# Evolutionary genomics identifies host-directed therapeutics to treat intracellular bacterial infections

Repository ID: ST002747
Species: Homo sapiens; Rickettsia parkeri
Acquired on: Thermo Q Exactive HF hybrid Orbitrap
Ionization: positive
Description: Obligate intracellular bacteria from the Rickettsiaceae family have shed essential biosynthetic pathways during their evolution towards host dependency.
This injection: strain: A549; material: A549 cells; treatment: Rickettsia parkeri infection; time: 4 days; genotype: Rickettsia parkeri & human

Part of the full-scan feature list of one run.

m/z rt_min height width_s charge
357.2494 9.19 5.6e6 4 1
185.1284 9.20 1.0e7 3 2
179.1284 9.20 8.0e6 3 2
369.2495 9.20 7.0e6 3 1
98.9841 9.20 5.8e6 3 -
118.0651 9.23 5.3e6 18 -
189.1597 9.27 3.9e7 3 1
285.1682 9.27 5.3e6 3 2
274.1872 9.27 4.8e6 3 1
279.1976 9.27 7.4e6 4 2
246.1811 9.28 1.8e7 3 1
72.0808 9.32 7.5e6 2 1
89.1073 9.33 7.4e6 3 1
312.1785 9.34 5.8e6 3 3
242.6418 9.34 4.6e6 3 2
353.2112 9.34 4.4e6 3 2
310.1130 9.36 4.4e6 8 1
249.1080 9.36 1.0e7 2 1
417.2704 9.38 4.1e6 3 1
277.1028 9.39 4.0e6 3 1
156.0767 9.40 5.2e7 3 1
205.1546 9.40 3.9e7 3 1
110.0713 9.40 6.1e6 3 1
306.1293 9.41 3.2e6 3 1
188.1155 9.43 1.5e7 3 2
375.2236 9.43 5.6e6 3 1
282.1182 9.44 3.2e6 3 1
118.0651 9.45 4.7e6 5 -
132.0767 9.47 1.0e7 19 -
175.1189 9.47 5.6e7 3 1
182.1629 9.47 4.9e7 3 1
181.1566 9.47 1.3e7 3 -
191.0662 9.47 4.8e6 3 1
244.1655 9.50 4.0e6 8 1
348.1770 9.50 2.9e6 3 2
574.0944 9.52 5.4e6 3 1
355.1545 9.55 2.2e7 3 1
213.0981 9.55 1.6e7 3 1
155.1630 9.55 1.1e7 3 1
84.0808 9.55 6.4e6 3 -
367.1392 9.55 6.1e6 6 -
147.1127 9.56 8.7e7 3 1
130.0863 9.56 2.1e7 3 1
275.0525 9.57 1.9e7 3 1
276.1189 9.57 8.0e6 3 1
786.1640 9.58 4.8e6 3 1
227.1137 9.59 5.0e6 3 1
130.0863 9.60 6.0e6 2 -
364.0650 9.60 4.5e6 4 1
133.0972 9.61 1.1e7 3 1
116.0706 9.61 6.4e6 2 1
246.1560 9.62 5.2e6 3 1
116.0706 9.63 5.4e6 3 -
405.7164 9.64 6.0e6 4 2
98.9842 9.64 1.1e7 3 -
444.1029 9.64 7.6e6 3 1
180.0866 9.64 3.2e6 3 1
278.0635 9.65 2.3e7 3 1
261.0369 9.65 2.2e7 3 1
116.0107 9.65 4.7e6 3 -
293.0978 9.66 7.1e6 2 1
413.2561 9.66 4.1e6 3 2
118.0651 9.68 4.9e6 21 -
218.1498 9.68 4.4e6 3 1
276.1665 9.69 2.9e6 3 1
399.1443 9.71 2.2e7 3 1
212.0430 9.71 6.6e6 8 1
664.1161 9.75 3.3e7 3 1
123.0552 9.77 6.9e6 8 -
232.1403 9.78 4.8e6 3 1
304.1613 9.78 3.1e6 3 1
204.1342 9.79 9.9e6 3 1
278.0634 9.81 3.6e6 4 1
276.1553 9.82 9.9e6 3 1
335.0736 9.84 4.2e6 2 1
560.0788 9.85 8.1e6 3 1
223.0746 9.86 6.7e6 3 1
234.1447 9.86 4.2e6 2 1
118.0651 9.87 4.7e6 2 -
298.1872 9.87 5.7e6 6 1
608.0884 9.90 3.8e7 2 1
204.0865 9.90 2.3e7 3 1
625.1149 9.90 1.7e7 2 1
186.0760 9.90 6.5e6 3 1
138.0549 9.90 4.1e6 3 1
118.0651 9.92 4.3e6 3 -
497.2589 9.95 3.3e6 3 2
118.0651 9.97 4.8e6 6 -
584.0885 10.04 2.2e7 3 1
405.0092 10.04 6.5e6 3 1
325.1603 10.05 4.8e6 3 1
110.0087 10.08 3.2e6 3 -
151.0352 10.09 1.8e7 4 1
427.0950 10.10 7.2e6 3 1
110.0087 10.12 4.2e6 6 1
128.0192 10.12 3.6e6 7 1
613.1589 10.16 1.7e7 3 1
484.1165 10.16 9.2e6 3 1
744.0822 10.19 5.5e6 4 1
118.0651 10.21 4.6e6 11 -
341.0031 10.24 4.2e6 4 1
405.0093 10.26 4.0e6 3 1
598.0678 10.27 1.9e7 3 1
151.0352 10.29 1.5e7 4 -
118.0651 10.29 4.7e6 5 -
110.0087 10.29 3.2e6 5 -
118.0651 10.41 4.8e6 5 -
341.0032 10.41 3.4e6 4 1
125.9862 10.42 4.3e6 2 -
125.9862 10.44 5.3e6 2 1
167.0127 10.44 5.1e6 11 1
118.0651 10.47 5.2e6 4 -
125.9862 10.48 4.3e6 5 -
123.0552 10.48 5.7e6 40 -
118.0651 10.77 5.0e6 6 -
123.0553 10.82 6.2e6 18 -
123.0553 10.94 6.6e6 17 -
146.1651 10.99 9.9e6 37 1
118.0651 11.01 5.3e6 10 -
118.0651 11.09 5.1e6 3 -
158.0270 11.12 5.4e6 59 -
118.0651 11.14 5.2e6 2 -
123.0552 11.25 6.8e6 5 -
118.0651 11.29 5.3e6 8 -
123.0552 11.41 6.8e6 15 -
118.0651 11.45 5.3e6 10 -
118.0651 11.50 5.5e6 2 -
118.0651 11.55 5.1e6 6 -
118.0651 11.74 5.5e6 10 -
118.0651 11.83 5.0e6 2 -
118.0651 11.86 5.6e6 2 -
118.0651 11.97 5.7e6 5 -
118.0651 12.01 5.5e6 3 -
